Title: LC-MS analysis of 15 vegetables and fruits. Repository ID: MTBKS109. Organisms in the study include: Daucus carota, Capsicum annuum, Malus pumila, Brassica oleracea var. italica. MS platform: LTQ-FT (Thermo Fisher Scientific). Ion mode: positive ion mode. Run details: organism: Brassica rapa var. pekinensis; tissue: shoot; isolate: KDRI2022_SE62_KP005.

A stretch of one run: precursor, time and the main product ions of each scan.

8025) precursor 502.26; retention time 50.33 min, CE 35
strong, above 30% of base peak: 439.06 457.01 191.07 | medium, 5-30%: 420.97 456.40 208.94 438.39 | weak, below 5%: 484.15 377.15 420.14 359.36 446.29 340.14 402.91 344.92

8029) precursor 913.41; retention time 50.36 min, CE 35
strong, above 30% of base peak: 895.03 856.60 858.90 868.89 797.04 545.20 | medium, 5-30%: 495.31 792.68 824.29 745.33 426.54 320.48 661.72

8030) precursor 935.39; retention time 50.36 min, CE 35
strong, above 30% of base peak: 891.28 917.25 660.98 756.47 479.07 435.10 773.18 747.46 847.21 | medium, 5-30%: 591.32 876.77 459.25 892.43 622.19 898.81 626.24 312.79 477.40 645.43 755.04 744.65 712.43

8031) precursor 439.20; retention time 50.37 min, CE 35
strong, above 30% of base peak: 191.08 421.09 | medium, 5-30%: 403.09 395.29 132.97 377.19 233.20 353.06 160.98 137.12 230.93 337.02 299.31 429.97 | weak, below 5%: 335.29 173.22 149.20 359.27 421.98 295.37 287.32 367.38

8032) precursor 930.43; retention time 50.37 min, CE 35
strong, above 30% of base peak: 765.63 898.31 841.71 641.81 566.36 | medium, 5-30%: 912.03 747.65 768.57 596.12 902.59 790.65 855.88 894.36 838.22

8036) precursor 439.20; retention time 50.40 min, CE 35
strong, above 30% of base peak: 191.06 403.02 | medium, 5-30%: 421.15 377.17 395.29 335.02 188.85 | weak, below 5%: 317.14 353.04 340.93 149.05 378.64 299.43 420.38 257.19 132.75 283.02 233.02 422.38 356.14 300.79 294.64

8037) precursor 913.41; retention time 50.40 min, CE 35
strong, above 30% of base peak: 897.55 840.76 808.87 439.67 706.20 895.48 | medium, 5-30%: 627.24 392.14 751.25 881.19 715.24 630.84 351.62

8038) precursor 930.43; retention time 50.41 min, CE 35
strong, above 30% of base peak: 798.38 912.46 877.97 743.36 606.27 360.08 | medium, 5-30%: 588.37 710.09 667.00 826.31 886.99 559.81 884.14 583.89 676.35 285.13 752.40 680.68 535.49 493.14

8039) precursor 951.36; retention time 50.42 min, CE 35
strong, above 30% of base peak: 863.21 907.07 451.23 | medium, 5-30%: 936.89 648.33 821.33 788.19 933.53 495.15 568.52 780.47 281.20 935.89 909.84 736.42 725.21 689.84 | weak, below 5%: 493.04

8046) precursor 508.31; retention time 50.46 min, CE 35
strong, above 30% of base peak: 490.38 346.10 476.34 498.47 | medium, 5-30%: 486.12 375.20 221.99 385.24 395.99 389.79 503.27 153.16 419.01 481.50 446.00 347.36 317.92 464.66 341.83 489.70 366.56 243.18

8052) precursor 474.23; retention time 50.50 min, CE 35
strong, above 30% of base peak: 456.36 | medium, 5-30%: 411.14 457.38 395.09 460.33 465.17 289.06 235.03 333.18 422.41 327.15 413.43 340.60 310.89 428.51 454.70 430.11 415.25 175.02 278.31 259.37 313.21

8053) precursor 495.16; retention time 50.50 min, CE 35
strong, above 30% of base peak: 451.22 | medium, 5-30%: 477.22 | weak, below 5%: 247.09 486.31 459.16 453.68 435.35 476.34 299.06 480.22 442.57 371.39 292.09 409.11 284.78 447.20 340.84 366.26 363.86 471.75 372.32 448.09

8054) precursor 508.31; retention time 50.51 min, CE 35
strong, above 30% of base peak: 346.09 490.24 476.34 452.29 472.41 498.72 368.44 453.44 | medium, 5-30%: 261.20 477.24 449.03 367.49 144.87 491.25 437.20 463.25 339.47 342.65 429.28 244.14 338.39 207.17

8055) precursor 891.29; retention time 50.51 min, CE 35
strong, above 30% of base peak: 873.07 847.09 715.21 671.23 385.25 471.18 855.41 | medium, 5-30%: 724.04 829.18 818.08 697.24 768.17 655.76 815.32 859.46 472.38 582.16 802.97 608.36 711.31 750.11 596.40

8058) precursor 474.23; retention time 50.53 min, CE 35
strong, above 30% of base peak: 456.04 465.55 | medium, 5-30%: 457.30 350.15 401.21 410.41 260.92 302.13 271.79 312.16 385.41 195.31 430.20 387.55 265.31 404.91 443.37 146.03 135.07 431.22 326.23 422.25

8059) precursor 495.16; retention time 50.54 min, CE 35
strong, above 30% of base peak: 451.14 | medium, 5-30%: 477.32 478.34 409.34 | weak, below 5%: 349.21 462.99 430.97 247.10 305.01 458.78 292.32 403.44 364.45 459.46 399.33 241.01 273.93 302.85 295.13 435.34 312.94 381.11

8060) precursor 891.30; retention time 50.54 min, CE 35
strong, above 30% of base peak: 873.11 847.17 671.28 | medium, 5-30%: 697.23 715.19 855.29 768.05 385.19 471.21 837.09 828.93 590.19 488.61 829.64 | weak, below 5%: 859.41 716.36 844.94 724.24 704.19 818.65 805.19 652.16

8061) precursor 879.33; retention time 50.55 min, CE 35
strong, above 30% of base peak: 861.13 835.31 843.15 | medium, 5-30%: 817.27 694.33 712.33 825.22 | weak, below 5%: 799.22 755.19 681.41 722.28 676.36 720.35 699.35 779.21 841.05 781.29 567.28 605.54 809.93 757.24 759.65

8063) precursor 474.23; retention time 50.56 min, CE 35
strong, above 30% of base peak: 456.10 428.96 456.92 352.99 322.16 383.27 410.66 374.71 | medium, 5-30%: 444.49 400.47 414.32 243.90 203.20 392.09 306.89 462.24 457.63 189.39 409.12 442.27 222.17 403.03

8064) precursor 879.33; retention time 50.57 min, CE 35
strong, above 30% of base peak: 861.32 843.23 835.23 817.49 | medium, 5-30%: 694.34 816.82 712.21 781.32 799.45 798.77 847.06 756.01 825.14 | weak, below 5%: 853.43 722.55 738.34 555.27 741.14 739.19 720.23 503.32 789.41

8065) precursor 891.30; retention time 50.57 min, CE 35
strong, above 30% of base peak: 873.14 715.27 847.24 | medium, 5-30%: 697.28 671.18 855.34 385.09 724.28 829.08 471.20 846.62 673.37 859.25 805.06 627.41 | weak, below 5%: 463.21 817.61 768.16 716.39 357.49 708.34 733.11

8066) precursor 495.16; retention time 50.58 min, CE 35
strong, above 30% of base peak: 451.22 | medium, 5-30%: 314.29 476.17 393.39 349.48 383.23 416.20 477.12 407.10 263.42 | weak, below 5%: 478.18 412.84 297.06 467.52 430.93 267.18 436.41 389.44 478.84 333.44 156.72 438.42

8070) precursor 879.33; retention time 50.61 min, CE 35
strong, above 30% of base peak: 861.16 843.30 835.35 | medium, 5-30%: 817.24 694.18 712.23 825.16 799.03 501.33 807.20 781.26 | weak, below 5%: 860.52 738.26 847.22 861.92 693.37 758.32 784.86 569.49 720.07 446.30 715.38

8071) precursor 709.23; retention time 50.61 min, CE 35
strong, above 30% of base peak: 517.09 547.13 355.17 | medium, 5-30%: 367.12 384.98 528.98 335.23 678.90 510.99 | weak, below 5%: 691.29 439.12 610.67 639.51 499.05 212.94 663.31 689.87 323.24 431.30 567.17 680.11 619.38

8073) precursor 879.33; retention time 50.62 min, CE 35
strong, above 30% of base peak: 862.29 844.16 836.23 | medium, 5-30%: 835.40 818.12 800.05 713.29 861.60 826.22 759.28 738.42 782.28 695.40 739.21 707.49 763.01 757.13 318.20 808.15 | weak, below 5%: 843.05 697.25 847.82

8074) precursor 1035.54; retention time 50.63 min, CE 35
strong, above 30% of base peak: 999.75 991.67 958.23 952.09 924.77 936.29 891.48 940.65 915.15 986.02 980.33 822.40 | medium, 5-30%: 706.41 934.96 937.56 879.19 996.49 1014.95 976.52 1017.03 769.32 853.03

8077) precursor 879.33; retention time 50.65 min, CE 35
strong, above 30% of base peak: 862.08 844.22 836.21 | medium, 5-30%: 818.37 817.74 826.24 848.26 781.85 808.09 843.29 739.14 695.06 713.23 712.29 741.58 759.05 847.40 529.30 | weak, below 5%: 721.13 723.28 841.44 700.47

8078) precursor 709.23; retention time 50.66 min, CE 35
strong, above 30% of base peak: 517.02 355.16 | medium, 5-30%: 547.09 367.08 384.95 529.07 498.98 690.65 | weak, below 5%: 699.78 335.17 679.08 633.18 511.22 337.47 684.70 364.05 371.28 665.53 369.24 677.46 582.78 561.36

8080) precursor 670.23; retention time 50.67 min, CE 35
strong, above 30% of base peak: 652.09 283.93 301.87 315.13 634.16 334.82 207.11 507.88 | medium, 5-30%: 581.10 255.01 258.36 318.22 632.94 589.83 333.14 233.02 638.54 616.16 211.98 361.86 431.93 422.34

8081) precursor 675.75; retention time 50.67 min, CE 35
strong, above 30% of base peak: 451.15 657.03 657.99 494.89 639.09 | medium, 5-30%: 511.15 477.19 661.08 492.66 615.12 401.41 629.31 479.32 409.03 590.31 550.80 509.86 617.02 527.14 567.18 236.79 506.41

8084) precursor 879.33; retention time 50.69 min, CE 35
strong, above 30% of base peak: 862.21 836.31 844.25 | medium, 5-30%: 818.03 848.44 835.23 861.05 713.35 695.50 782.31 830.02 739.09 826.14 742.36 721.20 808.36 723.21 800.17 | weak, below 5%: 798.78 712.17 741.11 694.48

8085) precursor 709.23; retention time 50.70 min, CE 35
strong, above 30% of base peak: 517.00 355.12 | medium, 5-30%: 367.23 547.02 384.93 528.93 614.58 335.17 498.93 | weak, below 5%: 213.12 691.15 694.45 662.82 628.02 369.23 673.33 647.40 687.95 593.26 678.63 381.17 511.05

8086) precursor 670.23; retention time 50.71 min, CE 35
strong, above 30% of base peak: 315.00 634.09 651.61 284.06 302.08 232.99 334.96 626.32 | medium, 5-30%: 516.26 653.98 206.99 546.45 266.05 659.77 345.45 605.52 572.52 303.01 297.00 321.08 540.97 645.97

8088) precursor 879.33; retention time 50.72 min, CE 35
strong, above 30% of base peak: 863.19 845.51 837.49 | medium, 5-30%: 862.33 849.33 819.48 836.40 813.72 844.74 869.59 655.74 848.23 537.54 799.97 677.23 733.46 696.29 691.42 | weak, below 5%: 713.29 817.36 533.28 827.23

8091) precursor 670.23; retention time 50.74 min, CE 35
strong, above 30% of base peak: 315.13 633.83 284.06 233.06 652.30 651.52 | medium, 5-30%: 428.08 344.12 581.99 382.42 300.39 508.65 301.81 626.12 362.35 615.48 622.19 541.13 400.82 589.99 214.77 581.25

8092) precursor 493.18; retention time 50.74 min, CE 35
strong, above 30% of base peak: 331.11 | medium, 5-30%: 475.20 313.11 449.26 | weak, below 5%: 457.27 476.25 455.50 339.20 454.77 487.15 439.02 163.23 315.00 474.22 317.30 470.67 463.38 440.08 431.19 383.42 375.18 448.18

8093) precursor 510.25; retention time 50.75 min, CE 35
strong, above 30% of base peak: 313.01 330.77 341.95 492.20 488.15 422.07 381.30 | medium, 5-30%: 304.15 325.03 493.32 340.31 466.23 144.97 420.28 413.08 255.31 343.33 309.53 324.08 178.98 362.93 247.19

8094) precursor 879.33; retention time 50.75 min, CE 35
strong, above 30% of base peak: 863.01 837.21 863.66 | medium, 5-30%: 845.14 827.25 849.51 819.26 739.65 761.38 701.03 787.10 831.07 694.48 783.40 704.45 707.57 680.07 501.95 708.29 861.11 471.04 | weak, below 5%: 673.25

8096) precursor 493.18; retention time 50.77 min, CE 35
strong, above 30% of base peak: 331.15 | medium, 5-30%: 475.13 313.13 449.21 457.20 | weak, below 5%: 260.96 474.17 463.54 341.87 431.23 484.47 439.22 287.23 371.38 417.30 447.18

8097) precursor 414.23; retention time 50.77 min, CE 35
strong, above 30% of base peak: 396.20 | medium, 5-30%: 275.26 257.08 | weak, below 5%: 378.11 266.25 293.26 368.41 237.09 401.64

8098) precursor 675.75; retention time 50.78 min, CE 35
strong, above 30% of base peak: 657.00 654.10 657.63 | medium, 5-30%: 576.45 554.12 664.87 455.22 540.88 495.29 601.96 625.10 512.87 305.37 445.32 616.44 318.07 631.19 553.27 577.46 626.96 484.14 467.44

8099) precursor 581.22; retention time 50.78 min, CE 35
strong, above 30% of base peak: 563.21 489.16 | medium, 5-30%: 353.02 471.17 545.09 531.13 293.14 457.21 459.01 443.01 507.11 499.07 261.05 461.01 551.02 | weak, below 5%: 517.04 562.34 537.29 247.22 477.04 399.13 535.20

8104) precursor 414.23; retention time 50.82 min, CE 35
strong, above 30% of base peak: 396.20 | medium, 5-30%: 275.21 257.18 | weak, below 5%: 378.21 237.19 266.07 301.06

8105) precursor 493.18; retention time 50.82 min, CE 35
strong, above 30% of base peak: 331.08 | medium, 5-30%: 475.14 313.12 | weak, below 5%: 457.31 449.24 373.19 339.17 478.80 448.53 439.15 429.49

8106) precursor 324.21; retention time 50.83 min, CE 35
strong, above 30% of base peak: 268.10 | weak, below 5%: 212.04

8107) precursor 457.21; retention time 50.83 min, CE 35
strong, above 30% of base peak: 439.01 | medium, 5-30%: 421.30 191.09 413.05 367.57 245.15 448.64 442.35 445.60 440.43 322.18 264.09 323.21 401.41 381.09 397.31 369.26 209.08 415.84 272.79 394.21 357.31

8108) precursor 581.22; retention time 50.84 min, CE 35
strong, above 30% of base peak: 563.29 489.08 352.97 | medium, 5-30%: 471.24 457.12 545.13 562.63 292.97 531.14 443.00 507.08 551.12 506.44 418.05 552.96 533.22 | weak, below 5%: 247.15 535.16 399.12 458.87 461.16 492.24

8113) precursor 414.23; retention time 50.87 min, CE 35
strong, above 30% of base peak: 396.18 | medium, 5-30%: 275.18 257.07 | weak, below 5%: 378.25 237.15

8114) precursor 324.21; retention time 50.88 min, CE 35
strong, above 30% of base peak: 268.13 | weak, below 5%: 212.02 306.14

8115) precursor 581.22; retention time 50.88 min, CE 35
strong, above 30% of base peak: 563.27 489.17 352.96 | medium, 5-30%: 562.66 545.27 471.22 506.99 293.14 531.18 551.06 443.13 457.11 517.31 399.24 | weak, below 5%: 459.02 477.07 247.03 537.35 418.34 429.14 264.96 261.22

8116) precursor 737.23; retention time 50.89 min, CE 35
strong, above 30% of base peak: 369.10 | medium, 5-30%: 207.01 351.00 | weak, below 5%: 719.16 575.16 718.30 333.00 427.20 700.92 521.29 682.91 565.91 225.31 303.20 638.60

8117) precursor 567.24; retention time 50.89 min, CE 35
strong, above 30% of base peak: 549.17 475.15 | medium, 5-30%: 517.11 457.20 443.29 531.15 492.98 | weak, below 5%: 445.24 400.80 369.28 537.26 499.18 383.15 536.64 183.96 404.10 439.14 279.05 461.36 553.92 309.19 339.13

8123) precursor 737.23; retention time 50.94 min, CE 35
strong, above 30% of base peak: 369.08 | medium, 5-30%: 207.08 351.05 | weak, below 5%: 574.83 315.07 303.11

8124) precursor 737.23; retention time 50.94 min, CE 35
strong, above 30% of base peak: 369.03 370.12 | medium, 5-30%: 206.93 351.01 | weak, below 5%: 208.06 351.98 291.17 706.74 574.82 576.09

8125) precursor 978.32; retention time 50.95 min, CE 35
strong, above 30% of base peak: 960.00 675.14 923.85 | medium, 5-30%: 326.16 732.14 520.22 722.42 619.53 963.07 890.18

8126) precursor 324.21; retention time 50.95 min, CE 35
strong, above 30% of base peak: 268.11 | weak, below 5%: 212.12 306.09

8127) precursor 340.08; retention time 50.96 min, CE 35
strong, above 30% of base peak: 159.99 147.92 | medium, 5-30%: 322.28 192.87 321.18 177.00 164.02 | weak, below 5%: 294.04 144.95 312.08 327.43 146.92 277.26 211.15 224.99 201.64 280.23 259.21 304.19 120.91 199.25 326.04

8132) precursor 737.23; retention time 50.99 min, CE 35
strong, above 30% of base peak: 369.02 | medium, 5-30%: 207.08 351.03 | weak, below 5%: 574.68 291.14

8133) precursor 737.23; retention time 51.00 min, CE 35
strong, above 30% of base peak: 369.03 | medium, 5-30%: 206.97 351.04 370.11 | weak, below 5%: 574.63 263.21 575.36

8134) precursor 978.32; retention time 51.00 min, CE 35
strong, above 30% of base peak: 880.29 931.02 904.31 922.04 763.43 328.48 807.84 958.64 945.66 468.34 | medium, 5-30%: 950.19 369.28 424.94
